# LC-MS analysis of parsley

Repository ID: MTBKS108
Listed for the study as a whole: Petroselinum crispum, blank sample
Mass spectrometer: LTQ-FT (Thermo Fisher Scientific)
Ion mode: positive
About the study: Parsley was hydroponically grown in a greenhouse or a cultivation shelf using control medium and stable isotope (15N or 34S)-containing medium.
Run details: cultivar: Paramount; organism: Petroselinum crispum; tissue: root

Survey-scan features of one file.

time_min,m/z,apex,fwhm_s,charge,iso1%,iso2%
24.99,430.1919,3.2e4,21,-,-,-
24.99,402.1970,3.1e4,18,-,-,-
24.99,1120.6036,3.1e4,17,-,-,-
24.99,612.6476,2.6e4,47,-,-,-
24.99,441.0677,2.4e4,29,-,-,-
24.99,560.3203,2.3e4,38,-,-,-
24.99,384.1855,2.3e4,14,-,-,-
24.99,506.2238,2.2e4,22,-,-,-
24.99,748.6383,2.1e4,19,-,-,-
24.99,1122.3477,1.9e4,25,-,-,-
24.99,1059.3671,1.8e4,33,-,-,-
25.04,734.1920,1.7e5,21,1,34,-
25.04,705.2365,1.2e5,21,1,31,-
25.04,470.1862,5.8e4,29,-,-,-
25.04,959.6694,2.9e4,53,-,-,-
25.04,563.8364,2.5e4,49,-,-,-
25.04,675.7524,2.3e4,69,-,-,-
25.04,424.1806,2.0e4,18,-,-,-
25.04,520.7167,1.7e4,29,-,-,-
25.04,365.1028,1.6e4,18,-,-,-
25.04,516.9752,1.6e4,53,-,-,-
25.04,204.0861,1.5e4,19,-,-,-
25.10,444.2074,2.3e4,42,-,-,-
25.17,756.3118,1.4e5,19,1,32,-
25.17,654.2810,3.6e4,22,-,-,-
25.17,314.1441,2.2e4,32,-,-,-
25.17,360.1492,1.6e4,136,-,-,-
25.30,203.2228,1.2e5,19,-,-,-
25.30,360.2067,1.1e5,18,-,-,-
25.30,177.0543,1.1e5,19,-,-,-
25.38,389.2092,1.4e5,19,2,46,-
25.38,305.1853,1.2e5,19,-,-,-
25.38,339.0915,9.2e4,41,1,14,-
25.38,321.0812,3.4e4,41,-,-,-
25.38,520.2209,2.7e4,27,-,-,-
25.38,399.1486,2.3e4,38,-,-,-
25.38,797.2906,1.6e4,26,-,-,-
25.46,530.2426,1.3e4,40,-,-,-
25.46,421.1308,1.3e4,34,-,-,-
25.54,383.1441,1.6e5,21,1,17,-
25.54,437.1039,1.7e4,40,-,-,-
25.73,248.0759,1.4e4,22,-,-,-
25.73,312.1279,1.3e4,22,-,-,-
25.83,418.1330,3.6e4,17,-,-,-
25.98,821.2416,6.4e4,20,1,36,-
25.98,370.1126,4.4e4,48,1,14,-
26.07,358.1702,1.4e5,20,1,12,-
26.07,295.1018,1.5e4,20,-,-,-
26.07,274.0060,1.1e4,117,-,-,-
26.15,608.1745,9.0e4,67,1,29,-
26.15,488.1605,4.6e4,31,-,-,-
26.15,314.1439,4.0e4,25,-,-,-
26.15,425.0930,1.3e4,25,-,-,-
26.15,292.1018,1.2e4,25,-,-,-
26.15,561.1925,1.1e4,49,-,-,-
26.24,551.1531,2.3e4,45,1,30,-
26.34,496.1650,1.4e5,20,-,-,-
26.34,339.0915,1.4e5,20,1,13,-
26.34,321.0812,5.1e4,20,-,-,-
26.34,399.1492,3.2e4,25,-,-,-
26.34,456.1547,2.6e4,23,-,-,-
26.34,382.2063,2.6e4,33,-,-,-
26.34,437.1041,2.5e4,20,-,-,-
26.34,421.1298,1.7e4,14,-,-,-
26.34,385.1695,1.4e4,22,-,-,-
26.34,520.2213,1.4e4,23,-,-,-
26.34,530.2409,1.3e4,14,-,-,-
26.34,504.1642,1.2e4,30,-,-,-
26.41,386.1445,1.7e4,28,-,-,-
26.48,312.1294,1.3e4,28,-,-,-
26.54,490.2126,2.0e4,50,-,-,-
26.54,348.1275,1.1e4,17,-,-,-
26.62,239.0579,2.7e4,26,-,-,-
26.62,221.0654,1.7e4,18,-,-,-
26.62,425.2024,1.2e4,144,-,-,-
26.69,350.0898,8.2e4,25,1,15,-
26.77,480.0732,2.1e4,22,-,-,-
26.84,537.1816,2.2e4,27,-,-,-
26.90,480.1700,2.9e4,33,-,-,-
26.98,370.1126,6.1e4,23,-,-,-
27.07,328.1956,1.8e4,29,-,-,-
27.07,402.1971,1.6e4,24,-,-,-
27.16,350.0898,7.1e4,21,-,-,-
27.16,495.1104,6.4e4,26,-,-,-
27.16,502.2113,1.9e4,25,-,-,-
27.25,411.1126,1.2e5,31,1,16,-
27.25,479.1368,3.2e4,26,-,-,-
27.25,622.2336,1.9e4,21,-,-,-
27.25,393.1014,1.3e4,21,-,-,-
27.33,249.0601,2.9e4,51,-,-,-
27.42,312.1286,9.4e4,25,1,11,-
27.42,460.2382,3.8e4,24,-,-,-
27.42,340.1599,2.2e4,20,-,-,-
27.42,432.2065,1.7e4,24,-,-,-
27.42,460.1810,1.5e4,20,-,-,-
27.49,565.0701,1.3e4,16,-,-,-
27.49,967.4177,1.1e4,60,-,-,-
27.58,958.2848,6.9e4,19,-,-,-
27.58,453.1221,5.2e4,22,-,-,-
27.58,509.0893,3.5e4,27,-,-,-
